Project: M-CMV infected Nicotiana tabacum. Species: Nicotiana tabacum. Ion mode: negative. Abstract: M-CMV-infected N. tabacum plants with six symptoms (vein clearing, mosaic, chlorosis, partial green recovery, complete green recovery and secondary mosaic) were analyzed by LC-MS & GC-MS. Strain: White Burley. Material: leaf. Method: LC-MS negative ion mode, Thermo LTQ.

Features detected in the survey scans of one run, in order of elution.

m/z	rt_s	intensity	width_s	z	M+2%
254.6	54	2.5e3	2	-	-
236.7	54	2.4e3	14	-	-
303.9	54	3.8e3	2	-	-
260.1	54	2.8e3	2	-	-
326.1	54	8.7e2	4	-	-
132.1	55	3.1e3	4	-	-
265.0	55	2.3e3	3	-	-
278.3	55	9.4e2	4	-	-
215.1	56	2.2e3	2	-	-
503.2	56	1.3e3	3	-	-
665.2	56	1.1e3	2	-	-
307.1	56	1.5e3	2	-	-
234.0	57	1.2e3	2	-	-
329.1	57	6.3e3	2	1	-
98.0	57	1.5e3	11	-	-
330.1	57	1.3e3	5	-	-
536.2	59	1.4e3	4	1	-
382.2	59	1.1e3	2	-	-
244.2	59	7.6e2	7	-	-
242.1	60	1.4e3	3	-	-
303.9	60	7.3e2	2	-	-
236.1	60	9.5e2	3	-	-
323.0	60	9.0e2	4	-	-
327.2	61	3.0e3	2	1	-
197.0	62	2.7e3	2	-	-
243.0	62	2.3e3	2	-	-
395.2	62	1.7e3	2	1	24
305.0	62	2.6e3	2	-	-
271.1	63	1.0e3	4	-	-
320.2	63	8.5e2	2	-	-
252.2	64	9.2e2	12	-	-
477.2	64	4.6e3	1	1	25
303.0	64	3.7e3	1	-	-
269.0	64	3.4e3	3	1	-
312.5	64	3.4e3	2	1	-
267.0	64	2.7e3	3	-	-
535.2	64	2.3e3	2	1	-
402.2	64	1.9e3	3	-	-
194.0	64	1.7e3	2	-	-
268.1	64	1.5e3	3	-	-
251.0	64	1.5e3	2	-	-
493.3	64	1.3e3	1	1	20
671.4	64	1.3e3	1	1	15
403.1	64	1.2e3	2	1	-
417.1	64	1.2e3	2	1	-
198.0	64	1.2e3	5	-	-
551.2	64	1.1e3	2	-	-
338.0	64	1.1e3	3	-	-
537.3	64	1.1e3	3	-	-
291.0	64	1.1e3	4	-	-
358.2	64	8.9e2	1	-	-
401.1	65	2.6e3	3	-	-
359.1	65	1.7e3	2	1	-
235.0	65	1.7e3	2	-	-
96.3	65	1.6e3	5	-	-
669.4	65	1.2e3	1	1	-
302.3	65	8.3e2	3	-	-
340.1	65	7.5e2	4	-	-
148.1	65	6.6e3	2	-	-
245.1	65	2.9e3	2	-	-
206.0	65	1.6e3	2	-	-
308.1	65	1.0e3	2	-	-
405.1	65	8.1e2	3	-	-
202.0	66	2.2e3	2	-	-
236.4	66	1.5e3	3	-	-
373.1	67	1.6e3	2	1	21
279.1	67	5.3e3	2	1	-
297.2	67	1.9e3	2	-	-
160.2	68	9.8e2	4	-	-
247.0	68	2.4e3	2	-	-
503.3	68	1.5e3	3	1	25
217.1	69	1.2e3	3	-	-
257.2	70	1.2e3	3	-	-
291.0	70	7.4e2	2	-	-
267.1	70	2.9e3	2	-	-
405.1	70	1.4e3	2	1	-
245.0	70	1.3e3	3	-	-
470.3	70	9.2e2	1	-	-
172.1	71	2.8e3	2	-	-
294.9	71	1.6e3	2	-	-
313.2	71	1.5e3	3	-	-
259.1	71	1.3e3	4	-	-
216.2	71	1.2e3	2	-	-
303.1	71	8.7e2	2	-	-
346.2	71	8.5e2	3	-	-
317.8	71	8.1e2	5	-	-
279.9	71	1.9e3	2	-	-
281.1	71	1.7e3	2	-	-
258.1	71	1.1e3	2	-	-
302.1	71	1.0e3	2	-	-
316.9	71	7.5e2	3	-	-
225.9	72	6.0e3	2	-	-
230.0	72	2.4e3	2	-	-
228.0	72	1.4e3	4	-	-
285.2	72	1.2e3	3	-	-
376.8	72	8.3e2	3	-	-
178.3	73	2.6e3	7	-	-
286.0	74	7.7e2	6	-	-
341.2	74	1.2e3	3	-	-
278.7	74	9.2e2	4	-	-
282.1	75	1.5e3	3	-	-
396.8	75	7.5e2	4	-	-
380.1	76	9.0e2	2	-	-
118.2	76	2.4e3	50	-	-
373.2	76	1.6e3	3	1	-
459.1	76	1.3e3	3	1	25
502.3	76	7.3e2	7	-	-
319.3	77	8.8e2	6	-	-
217.0	78	3.0e3	2	-	-
467.3	78	1.3e3	2	-	-
350.2	78	9.5e2	2	-	-
610.3	78	9.3e2	2	-	-
260.4	78	7.5e2	3	-	-
337.2	78	7.1e2	3	-	-
170.0	79	2.2e3	3	-	-
300.1	79	7.7e2	2	-	-
353.3	79	1.0e3	2	1	-
329.1	80	4.4e3	2	1	11
142.1	80	1.7e3	3	-	-
328.4	80	1.6e3	2	-	-
236.4	80	1.5e3	3	-	-
611.2	80	1.4e3	4	1	-
361.1	80	2.8e3	2	1	-
311.2	81	1.8e3	2	1	-
662.1	81	8.0e2	3	-	-
291.1	81	1.8e3	2	-	-
234.1	82	3.4e3	2	-	-
315.0	82	1.6e3	3	-	-
261.0	82	1.4e3	3	-	-
341.0	82	1.2e3	2	-	-
433.4	82	7.5e2	3	-	-
665.1	82	7.2e2	2	-	-
399.2	82	6.4e3	1	1	20
289.0	82	5.7e3	1	1	-
488.0	82	4.5e3	1	1	-
304.0	82	2.9e3	2	-	-
342.9	82	2.8e3	4	-	-
327.0	82	2.6e3	2	-	-
509.1	82	2.1e3	2	1	-
525.2	82	9.9e2	2	-	-
659.3	82	9.5e2	3	-	-
281.2	83	4.7e3	2	-	-
192.1	83	3.7e3	3	-	-
267.1	83	3.0e3	3	-	-
294.9	83	1.6e3	4	-	-
689.4	83	1.1e3	2	-	-
534.3	83	7.7e2	5	1	-
131.2	83	5.9e3	3	-	-
194.8	83	5.4e3	5	-	-
205.0	83	4.6e3	3	1	-
193.0	83	3.4e3	5	-	-
308.2	83	3.3e3	2	-	-
194.1	83	2.7e3	2	-	-
309.2	83	1.6e3	3	-	-
481.4	83	1.3e3	2	-	-
266.4	83	1.3e3	3	-	-
365.2	83	1.3e3	2	-	-
250.9	83	1.2e3	2	-	-
321.1	83	1.1e3	2	-	-
423.3	83	9.8e2	3	-	-
319.8	83	7.1e2	7	-	-
344.1	84	6.7e3	2	1	-
222.2	84	1.2e3	5	-	-
160.2	84	1.1e3	6	-	-
324.2	84	1.1e3	2	-	-
220.1	84	1.7e3	4	-	-
217.1	84	1.6e3	5	-	-
341.1	85	5.9e3	2	1	-
293.1	85	1.8e3	5	-	-
269.2	85	1.1e3	13	-	-
355.0	85	5.3e3	2	1	10
323.2	85	1.5e3	4	-	-
235.0	86	1.6e3	6	-	-
437.1	86	1.5e3	2	-	-
258.1	86	7.7e2	3	-	-
300.2	86	8.8e2	3	-	-
421.2	87	3.5e3	2	1	-
382.2	87	2.5e3	1	1	14
210.1	87	2.4e3	2	-	-
353.2	87	7.3e2	4	-	-
459.9	87	2.3e3	2	1	15
445.4	87	1.4e3	3	-	-
140.0	87	1.3e3	3	-	-
665.1	87	1.2e3	2	-	-
386.1	88	2.2e3	3	-	-
445.8	88	7.5e2	5	-	-
469.4	88	7.4e2	5	-	-
216.1	88	4.6e3	2	-	-
207.0	88	3.1e3	2	-	-
343.2	88	1.3e3	3	-	-
240.2	88	9.5e2	2	-	-
277.1	88	9.4e2	3	-	-
388.2	88	7.1e2	12	-	-
224.0	89	1.1e3	2	-	-
351.1	89	7.1e2	8	-	-
353.1	89	2.1e3	2	1	-
236.5	89	1.5e3	8	-	-
176.1	89	1.4e3	4	-	-
308.2	89	9.8e2	2	-	-
293.1	90	2.9e3	2	-	-
